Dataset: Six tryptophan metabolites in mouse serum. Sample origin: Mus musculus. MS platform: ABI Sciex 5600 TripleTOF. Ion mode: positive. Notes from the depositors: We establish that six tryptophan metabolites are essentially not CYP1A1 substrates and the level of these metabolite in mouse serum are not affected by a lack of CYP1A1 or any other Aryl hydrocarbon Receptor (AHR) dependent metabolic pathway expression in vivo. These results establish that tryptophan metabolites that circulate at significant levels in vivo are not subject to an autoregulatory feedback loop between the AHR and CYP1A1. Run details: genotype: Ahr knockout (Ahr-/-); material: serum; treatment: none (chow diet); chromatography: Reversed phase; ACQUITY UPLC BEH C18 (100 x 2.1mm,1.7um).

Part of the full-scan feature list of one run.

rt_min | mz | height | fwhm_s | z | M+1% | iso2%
8.94 | 532.2943 | 4.7e2 | 16 | - | - | -
8.98 | 209.1164 | 8.5e2 | 21 | - | - | -
8.98 | 255.1566 | 3.9e2 | 16 | - | - | -
9.02 | 399.1610 | 2.3e2 | 16 | - | - | -
9.02 | 421.2584 | 1.8e2 | 18 | - | - | -
9.02 | 361.2009 | 1.6e2 | 13 | - | - | -
9.02 | 68.9932 | 9.1e1 | 39 | - | - | -
9.02 | 129.0532 | 7.7e1 | 16 | - | - | -
9.07 | 158.9611 | 1.1e3 | 104 | - | - | -
9.07 | 335.1239 | 4.4e2 | 13 | - | - | -
9.07 | 565.2355 | 3.8e2 | 10 | - | - | -
9.07 | 417.1651 | 3.1e2 | 16 | - | - | -
9.07 | 523.3406 | 2.8e2 | 10 | - | - | -
9.07 | 297.1685 | 2.4e2 | 28 | - | - | -
9.07 | 275.1624 | 2.3e2 | 23 | - | - | -
9.07 | 215.1274 | 1.7e2 | 16 | - | - | -
9.07 | 309.2063 | 1.6e2 | 26 | - | - | -
9.07 | 143.9584 | 1.4e2 | 26 | - | - | -
9.07 | 173.0788 | 1.4e2 | 85 | - | - | -
9.07 | 419.2634 | 1.3e2 | 13 | - | - | -
9.07 | 55.9339 | 1.2e2 | 49 | - | - | -
9.07 | 323.1458 | 1.1e2 | 31 | - | - | -
9.07 | 191.1041 | 1.0e2 | 18 | - | - | -
9.07 | 199.0944 | 8.8e1 | 13 | - | - | -
9.07 | 69.9934 | 8.6e1 | 36 | - | - | -
9.07 | 358.2018 | 7.6e1 | 16 | - | - | -
9.07 | 81.9371 | 5.7e1 | 13 | - | - | -
9.11 | 373.2732 | 1.0e3 | 8 | - | - | -
9.11 | 581.3490 | 6.2e2 | 18 | 1 | 30 | -
9.11 | 335.2363 | 2.8e2 | 28 | - | - | -
9.11 | 383.2133 | 1.9e2 | 16 | - | - | -
9.11 | 190.9317 | 1.4e2 | 49 | - | - | -
9.11 | 233.0782 | 1.1e2 | 18 | - | - | -
9.11 | 145.9294 | 1.0e2 | 18 | - | - | -
9.11 | 114.9708 | 1.0e2 | 21 | - | - | -
9.11 | 113.1054 | 9.6e1 | 16 | - | - | -
9.11 | 82.9963 | 8.6e1 | 36 | - | - | -
9.11 | 182.9616 | 8.5e1 | 18 | - | - | -
9.15 | 139.1107 | 2.8e2 | 8 | - | - | -
9.15 | 211.0961 | 2.7e2 | 10 | - | - | -
9.20 | 341.1930 | 1.2e3 | 8 | - | - | -
9.20 | 253.1420 | 6.2e2 | 18 | - | - | -
9.20 | 279.1207 | 2.7e2 | 13 | - | - | -
9.20 | 241.1428 | 2.4e2 | 26 | - | - | -
9.20 | 520.2337 | 2.2e2 | 28 | - | - | -
9.20 | 359.2029 | 1.9e2 | 21 | - | - | -
9.20 | 128.9505 | 1.4e2 | 85 | - | - | -
9.24 | 463.2712 | 1.4e3 | 28 | - | - | -
9.24 | 281.1357 | 1.1e3 | 13 | 1 | 29 | -
9.24 | 369.2412 | 8.5e2 | 16 | - | - | -
9.24 | 445.2555 | 7.8e2 | 13 | - | - | -
9.24 | 405.2653 | 7.0e2 | 8 | - | - | -
9.24 | 637.1952 | 3.9e2 | 23 | - | - | -
9.24 | 613.2479 | 3.8e2 | 18 | - | - | -
9.24 | 277.1403 | 3.6e2 | 10 | - | - | -
9.24 | 233.1145 | 2.5e2 | 10 | - | - | -
9.24 | 140.0678 | 2.5e2 | 54 | - | - | -
9.24 | 351.2262 | 2.3e2 | 23 | - | - | -
9.24 | 778.2074 | 2.1e2 | 10 | - | - | -
9.24 | 261.1312 | 1.8e2 | 39 | - | - | -
9.24 | 512.2653 | 1.6e2 | 31 | - | - | -
9.24 | 278.1421 | 1.6e2 | 16 | - | - | -
9.24 | 236.9394 | 1.3e2 | 26 | - | - | -
9.24 | 337.2532 | 1.2e2 | 10 | - | - | -
9.28 | 275.0488 | 1.3e3 | 8 | - | - | -
9.28 | 854.0928 | 9.5e2 | 10 | - | - | -
9.28 | 853.9678 | 9.0e2 | 10 | - | - | -
9.28 | 854.2190 | 6.5e2 | 13 | - | - | -
9.28 | 975.9627 | 6.4e2 | 10 | - | - | -
9.28 | 759.1935 | 6.4e2 | 10 | - | - | -
9.28 | 975.6795 | 5.5e2 | 10 | - | - | -
9.28 | 759.0849 | 5.2e2 | 10 | 3 | 108 | -
9.28 | 531.2919 | 4.8e2 | 10 | - | - | -
9.28 | 759.5242 | 3.8e2 | 10 | - | - | -
9.28 | 281.1722 | 3.5e2 | 13 | - | - | -
9.28 | 918.2542 | 2.6e2 | 16 | - | - | -
9.28 | 918.3774 | 2.5e2 | 18 | - | - | -
9.28 | 874.8564 | 2.2e2 | 10 | - | - | -
9.28 | 324.1821 | 1.4e2 | 18 | - | - | -
9.28 | 126.9643 | 1.1e2 | 21 | - | - | -
9.28 | 267.5994 | 9.5e1 | 21 | - | - | -
9.33 | 442.3154 | 1.0e3 | 23 | - | - | -
9.33 | 853.8419 | 6.6e2 | 10 | 2 | 89 | -
9.33 | 519.2268 | 6.4e2 | 13 | - | - | -
9.33 | 759.3049 | 6.3e2 | 13 | - | - | -
9.33 | 423.2758 | 5.7e2 | 13 | - | - | -
9.33 | 918.5051 | 5.4e2 | 13 | - | - | -
9.33 | 276.1050 | 4.9e2 | 28 | - | - | -
9.33 | 327.1412 | 4.2e2 | 13 | - | - | -
9.33 | 625.3800 | 4.2e2 | 16 | - | - | -
9.33 | 940.5790 | 4.1e2 | 16 | 1 | 54 | -
9.33 | 276.6059 | 3.3e2 | 21 | - | - | -
9.33 | 962.5619 | 2.9e2 | 16 | - | - | -
9.33 | 287.6119 | 2.9e2 | 21 | - | - | -
9.33 | 119.0852 | 2.7e2 | 13 | - | - | -
9.33 | 497.7527 | 2.6e2 | 18 | - | - | -
9.33 | 537.2369 | 2.2e2 | 21 | - | - | -
9.33 | 816.5645 | 2.1e2 | 16 | - | - | -
9.33 | 285.1087 | 2.1e2 | 23 | - | - | -
9.33 | 497.2492 | 1.8e2 | 16 | - | - | -
9.33 | 186.2213 | 1.5e2 | 28 | - | - | -
9.33 | 278.6081 | 1.1e2 | 10 | - | - | -
9.37 | 318.2264 | 6.6e2 | 10 | - | - | -
9.37 | 325.1619 | 5.6e2 | 10 | - | - | -
9.37 | 273.1693 | 3.4e2 | 18 | - | - | -
9.37 | 551.1997 | 2.4e2 | 26 | - | - | -
9.37 | 285.6118 | 2.2e2 | 21 | - | - | -
9.37 | 622.2309 | 2.1e2 | 16 | - | - | -
9.37 | 535.2721 | 1.6e2 | 13 | - | - | -
9.41 | 533.3254 | 1.3e3 | 16 | 1 | 28 | -
9.41 | 554.2456 | 1.2e3 | 16 | 1 | 34 | 17
9.41 | 296.6168 | 6.6e2 | 16 | 2 | 48 | -
9.41 | 542.7551 | 6.3e2 | 10 | 2 | 96 | -
9.41 | 521.3226 | 6.1e2 | 13 | - | - | -
9.41 | 307.1270 | 5.3e2 | 13 | 2 | 46 | -
9.41 | 572.2178 | 4.6e2 | 16 | 1 | 40 | 43
9.41 | 306.1250 | 4.0e2 | 31 | 2 | 41 | -
9.41 | 298.1402 | 3.9e2 | 16 | - | - | -
9.41 | 464.2669 | 3.8e2 | 41 | - | - | -
9.41 | 628.2472 | 3.7e2 | 21 | - | - | -
9.41 | 553.7448 | 3.4e2 | 16 | - | - | -
9.41 | 277.6249 | 3.2e2 | 21 | - | - | -
9.41 | 267.0988 | 3.1e2 | 23 | - | - | -
9.41 | 669.4016 | 2.3e2 | 18 | - | - | -
9.41 | 308.1252 | 2.1e2 | 18 | 2 | 56 | -
9.41 | 610.2354 | 2.0e2 | 10 | - | - | -
9.41 | 450.2657 | 1.8e2 | 16 | - | - | -
9.41 | 545.7229 | 1.6e2 | 26 | - | - | -
9.41 | 341.0947 | 1.1e2 | 31 | - | - | -
9.41 | 321.1256 | 1.1e2 | 23 | - | - | -
9.46 | 369.1881 | 6.3e2 | 13 | - | - | -
9.46 | 279.1571 | 4.1e2 | 13 | - | - | -
9.46 | 237.1494 | 3.4e2 | 8 | - | - | -
9.46 | 291.1533 | 1.0e2 | 23 | - | - | -
9.50 | 251.1254 | 5.8e2 | 10 | - | - | -
9.54 | 549.3054 | 9.5e2 | 16 | 1 | 46 | -
9.54 | 341.1928 | 8.5e2 | 13 | - | - | -
9.54 | 301.2006 | 7.9e2 | 13 | - | - | -
9.54 | 553.2332 | 2.0e2 | 28 | - | - | -
9.54 | 502.2851 | 2.0e2 | 16 | - | - | -
9.54 | 368.2085 | 1.9e2 | 13 | - | - | -
9.54 | 337.2514 | 1.6e2 | 16 | - | - | -
9.54 | 373.1810 | 1.3e2 | 26 | - | - | -
9.58 | 607.3085 | 6.1e2 | 16 | 1 | 57 | -
9.58 | 250.1426 | 3.8e2 | 8 | - | - | -
9.58 | 479.2646 | 3.5e2 | 34 | - | - | -
9.58 | 513.2826 | 2.7e2 | 16 | - | - | -
9.58 | 605.2924 | 2.3e2 | 16 | - | - | -
9.58 | 565.2290 | 2.2e2 | 28 | - | - | -
9.58 | 315.1769 | 2.0e2 | 16 | - | - | -
9.58 | 235.1314 | 1.9e2 | 49 | - | - | -
9.58 | 84.9939 | 1.2e2 | 78 | - | - | -
9.63 | 405.2639 | 1.1e3 | 13 | - | - | -
9.63 | 225.1482 | 1.0e3 | 13 | - | - | -
9.63 | 317.0884 | 8.0e2 | 13 | - | - | -
9.63 | 387.2524 | 6.7e2 | 13 | - | - | -
9.63 | 567.3123 | 5.9e2 | 10 | - | - | -
9.63 | 532.2954 | 5.6e2 | 23 | - | - | -
9.63 | 551.3382 | 3.4e2 | 18 | - | - | -
9.63 | 288.0382 | 3.4e2 | 18 | - | - | -
9.63 | 277.1070 | 3.1e2 | 10 | - | - | -
9.63 | 332.0919 | 2.7e2 | 23 | - | - | -
9.63 | 237.1107 | 2.3e2 | 26 | - | - | -
9.63 | 397.1786 | 1.8e2 | 18 | - | - | -
9.67 | 531.3016 | 8.0e2 | 21 | - | - | -
9.67 | 263.1255 | 6.9e2 | 18 | - | - | -
9.67 | 413.1809 | 6.0e2 | 16 | - | - | -
9.67 | 609.2262 | 5.5e2 | 10 | - | - | -
9.67 | 297.1657 | 3.7e2 | 18 | - | - | -
9.67 | 339.1819 | 3.5e2 | 16 | - | - | -
9.67 | 373.2201 | 3.0e2 | 16 | - | - | -
9.67 | 275.0946 | 3.0e2 | 18 | - | - | -
9.67 | 568.2018 | 2.7e2 | 26 | - | - | -
9.67 | 156.9652 | 2.6e2 | 13 | - | - | -
9.67 | 249.1848 | 2.0e2 | 39 | - | - | -
9.71 | 478.2618 | 1.4e3 | 23 | - | - | -
9.71 | 373.2728 | 1.2e3 | 18 | - | - | -
9.71 | 460.2514 | 4.0e2 | 13 | - | - | -
9.76 | 558.2468 | 1.2e3 | 21 | 1 | 36 | -
9.76 | 430.2943 | 8.2e2 | 26 | - | - | -
9.76 | 229.1428 | 6.9e2 | 18 | - | - | -
9.76 | 139.1109 | 4.5e2 | 16 | - | - | -
9.76 | 560.2554 | 4.1e2 | 13 | - | - | -
9.76 | 567.1925 | 3.6e2 | 21 | - | - | -
9.76 | 316.0870 | 3.4e2 | 16 | - | - | -
9.76 | 608.2190 | 3.0e2 | 23 | - | - | -
9.76 | 289.1909 | 2.6e2 | 18 | - | - | -
9.76 | 332.4327 | 1.8e2 | 18 | - | - | -
9.80 | 312.0854 | 8.9e2 | 16 | - | - | -
9.80 | 931.8721 | 4.5e2 | 10 | - | - | -
9.80 | 423.2731 | 4.0e2 | 13 | - | - | -
9.80 | 355.1711 | 3.5e2 | 16 | - | - | -
9.80 | 369.2428 | 2.8e2 | 18 | - | - | -
9.80 | 488.2991 | 2.7e2 | 23 | - | - | -
9.80 | 503.2980 | 2.6e2 | 31 | - | - | -
9.80 | 313.1426 | 1.7e2 | 28 | - | - | -
9.80 | 309.1708 | 1.6e2 | 16 | - | - | -
9.80 | 193.1218 | 1.3e2 | 16 | - | - | -
9.80 | 161.0948 | 1.0e2 | 18 | - | - | -
9.84 | 351.2563 | 5.1e2 | 16 | - | - | -
